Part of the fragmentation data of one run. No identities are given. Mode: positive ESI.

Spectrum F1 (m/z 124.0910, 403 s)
strong (>30%): 80.0603

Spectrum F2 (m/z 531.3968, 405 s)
strong (>30%): 133.0880 159.9916 224.1258 249.0358 319.3817 342.0074 384.8716 434.8032 480.1537 485.2589 528.6871 529.2626

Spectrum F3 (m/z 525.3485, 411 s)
strong (>30%): 525.3525
medium (5-30%): 89.0567 118.0938 127.1447 132.8856 133.0827 159.0079 177.1112 186.1242 221.0764 242.2823 244.1571 281.1692 326.8210 327.1906 328.1880 401.2885 472.1110 504.0405 509.4056 510.3983 514.3646 523.4709

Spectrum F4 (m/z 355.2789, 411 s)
strong (>30%): 77.0038 331.2962 332.3053
medium (5-30%): 89.0403 95.0147 99.0213 113.0777 118.0725 121.0983 131.0905 131.1165 161.0949 163.1207 177.1548 197.8711 225.1905 226.9945 233.0842 293.2690 293.9874 311.2652 313.2934 314.2423 326.1595 331.2626 334.3028 349.3159 353.2762

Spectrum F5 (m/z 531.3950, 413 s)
strong (>30%): 531.3897
medium (5-30%): 471.4612
weak (<5%): 122.9336 123.0818 140.9652 168.9637 177.1101 183.2112 207.9743 218.9762 241.1741 242.2883 258.8200 327.1854 335.7426 437.2002 473.0161 486.3403 493.3323 495.9685 523.2386

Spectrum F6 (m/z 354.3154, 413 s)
strong (>30%): 313.2908 331.2997
medium (5-30%): 76.0291 77.0035 99.0597 108.0505 117.0785 122.9530 130.0708 147.0807 173.1345 219.1809 252.0883 296.0590 299.1580 312.2706 314.2865 331.0997 332.2954 332.6872 337.3021 354.3187

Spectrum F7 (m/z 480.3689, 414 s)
strong (>30%): 480.3642
medium (5-30%): 90.9765 133.0858 194.9398 224.0477 251.1898 283.1716 292.2267 333.0034 361.2402 365.1193 398.7723 421.3589 437.1907 455.4948 465.3700
weak (<5%): 164.9309 230.9259 294.2187 390.7941 466.3800

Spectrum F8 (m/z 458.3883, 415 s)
strong (>30%): 270.2451 458.3830
medium (5-30%): 80.9464 101.0976 118.1220 152.9905 153.1291 162.1084 166.0168 264.9847 271.2449 272.2478 288.2490 343.1979 361.1786 378.3091 392.4144 398.2313 442.2943

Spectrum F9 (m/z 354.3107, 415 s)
strong (>30%): 95.0134 96.0188 99.0662 113.0763 136.1208 239.2386 313.2967 315.3058 331.3040 332.3069 349.3087
medium (5-30%): 77.0047 113.0274 139.0750 257.0722 258.1070 294.8280 314.2748

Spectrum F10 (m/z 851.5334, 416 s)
strong (>30%): 851.5371
medium (5-30%): 87.0459 233.0869 274.8389 437.1901 482.3803 626.3635 705.4633 805.5443 806.5511 847.6136 849.5786
weak (<5%): 537.8993

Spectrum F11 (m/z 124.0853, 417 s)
strong (>30%): 124.0866
weak (<5%): 83.0612 84.0614

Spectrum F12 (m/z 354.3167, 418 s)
strong (>30%): 331.3005
medium (5-30%): 75.0251 77.0056 93.0375 95.0176 113.0252 121.0698 124.1166 125.1325 147.0803 158.9644 165.1171 190.1669 202.1878 209.2292 219.1718 229.1880 230.1417 259.9090 289.2624 295.2793 296.2803 303.1880 307.0022 313.2983 314.2781 314.6588 332.3063 333.3175 349.3085 350.2174 354.3203

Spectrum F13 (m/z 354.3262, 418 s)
strong (>30%): 331.3006 354.3234
medium (5-30%): 75.0255 77.0035 85.1008 93.0364 99.1153 116.0582 117.0764 131.0542 131.0891 135.0885 229.1988 251.2738 252.2793 261.1830 285.2584 301.2589 313.2964 314.2875 329.9463 332.2498 332.3071 333.3155

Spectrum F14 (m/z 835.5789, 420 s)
strong (>30%): 835.5741
medium (5-30%): 128.9527 173.1335 184.0708 214.9420 233.1764 239.2363 373.3084 427.8437 445.2802 583.1302 602.9048 646.3040 671.2727 806.4545

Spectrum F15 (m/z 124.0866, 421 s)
strong (>30%): 124.0867
weak (<5%): 109.0660

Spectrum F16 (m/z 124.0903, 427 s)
strong (>30%): 124.0864
medium (5-30%): 120.0612
weak (<5%): 80.0561

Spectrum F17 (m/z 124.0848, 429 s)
strong (>30%): 124.0871
weak (<5%): 80.0483

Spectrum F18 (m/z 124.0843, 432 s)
strong (>30%): 124.0864
weak (<5%): 83.0562 113.8888 113.9954

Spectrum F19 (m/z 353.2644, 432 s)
strong (>30%): 331.3051
medium (5-30%): 75.0211 79.0198 80.9474 97.0210 97.0997 107.0537 113.0777 125.1321 129.0713 135.0857 149.0978 163.0771 173.0849 211.1824 225.9563 235.2433 266.2880 293.1624 303.3020 311.2631 313.3098 321.3091 327.8575 331.2495 331.2667 332.3101 335.2915 349.2921 351.2255
weak (<5%): 230.0882

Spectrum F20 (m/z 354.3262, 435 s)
strong (>30%): 331.3055
medium (5-30%): 77.0064 98.1087 131.0878 135.0816 147.0807 171.1334 178.9952 195.1367 230.2077 246.9001 251.2703 277.1801 296.2809 298.9070 303.3025 310.3128 313.2832 321.3102 331.2530 332.3137 333.2973 338.3452 344.8000 349.3125 350.3161
weak (<5%): 184.0269 230.1371 240.2288 257.2260 294.1418 314.2809 326.9131 352.2574

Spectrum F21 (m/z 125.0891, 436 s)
strong (>30%): 83.0583 84.0432 125.0918
medium (5-30%): 84.0624

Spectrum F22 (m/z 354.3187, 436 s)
strong (>30%): 117.0742 331.3066 354.3183
medium (5-30%): 75.0243 77.0049 79.0228 95.0113 111.0601 113.0803 131.0905 133.1039 137.0708 145.1024 146.0971 147.0818 148.0878 156.9809 167.1882 201.1578 221.9186 234.9751 293.2796 293.8345 295.1538 295.2706 296.2909 310.3029 313.2957 314.2895 315.3024 320.8484 332.3097 333.2882 338.3517 349.3103
weak (<5%): 117.0109

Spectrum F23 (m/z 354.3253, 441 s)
strong (>30%): 331.3025 354.3210
medium (5-30%): 75.0235 77.0048 93.0356 95.0170 117.0736 121.0659 131.0879 133.0706 167.1797 230.1346 295.2779 313.2950 331.2508 332.3052 333.3023 338.3432 349.3136
weak (<5%): 81.0135 100.0673 139.1454 161.1009 251.2707 261.2238 302.2672 334.2735 339.3042 352.2166

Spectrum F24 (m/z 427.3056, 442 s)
strong (>30%): 427.3023
medium (5-30%): 87.0464 123.1165 171.0139 291.1133 301.1339 312.2847 313.0129 336.3203 337.3399 402.2992 425.2914
weak (<5%): 286.8383 311.2917 365.1444 425.3416

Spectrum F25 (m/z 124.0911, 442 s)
strong (>30%): 83.0609 84.0457 108.0620

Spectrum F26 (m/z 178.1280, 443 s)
strong (>30%): 96.0403 111.0539 119.0473 121.0790 164.1166

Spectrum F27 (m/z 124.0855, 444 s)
strong (>30%): 124.0863
medium (5-30%): 83.0600
weak (<5%): 77.0346 107.0631

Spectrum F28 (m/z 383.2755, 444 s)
strong (>30%): 383.2738
medium (5-30%): 111.1241 119.0866 123.1146 124.0916 128.1065 247.0779 254.2323 277.2529 289.1192 381.1857 381.3369

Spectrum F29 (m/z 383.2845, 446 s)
strong (>30%): 96.9195 97.1018 143.0108 164.9194 172.0528 184.0668 242.8615 257.1331 306.9108 316.3626 338.3437

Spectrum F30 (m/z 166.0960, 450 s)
strong (>30%): 124.0875 166.0999
medium (5-30%): 84.0429 121.0262 125.0723 142.9709 148.0912

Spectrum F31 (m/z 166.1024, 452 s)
strong (>30%): 124.0865
medium (5-30%): 80.9466 83.0718 107.0616 150.0656

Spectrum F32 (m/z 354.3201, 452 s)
strong (>30%): 331.3020 354.3195
medium (5-30%): 75.0245 77.0042 91.0595 97.0485 99.0608 107.0474 117.0719 121.0703 127.1478 129.0710 131.0888 140.0738 145.1131 147.0825 165.0984 167.1742 239.1828 259.2088 272.2477 295.2401 313.3023 331.2572 332.3101 339.2730 350.3177
weak (<5%): 118.0742 196.8649 293.1275 295.1787 349.3281

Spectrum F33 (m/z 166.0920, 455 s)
strong (>30%): 107.0608 124.0863
medium (5-30%): 84.0482 125.0860 150.0689 164.0900

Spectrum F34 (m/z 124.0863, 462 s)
strong (>30%): 124.0859
weak (<5%): 84.0554

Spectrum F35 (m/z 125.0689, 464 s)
strong (>30%): 80.0482

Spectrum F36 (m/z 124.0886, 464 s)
strong (>30%): 124.0865
medium (5-30%): 123.0924
weak (<5%): 123.0439 124.0396

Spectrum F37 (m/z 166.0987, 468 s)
strong (>30%): 124.0847 166.0987
medium (5-30%): 84.0423 125.0903 148.0965 150.0553

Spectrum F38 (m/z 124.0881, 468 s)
strong (>30%): 124.0866
weak (<5%): 83.0593 84.0438

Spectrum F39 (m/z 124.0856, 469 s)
strong (>30%): 124.0867
weak (<5%): 107.0596

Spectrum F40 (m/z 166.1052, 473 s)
strong (>30%): 124.0869
medium (5-30%): 84.0386 107.0592 124.0483 125.0735

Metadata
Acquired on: maXis
Study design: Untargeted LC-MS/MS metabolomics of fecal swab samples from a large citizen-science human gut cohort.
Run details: run type: blank
Dataset: AmericanGut3K dataset
Repository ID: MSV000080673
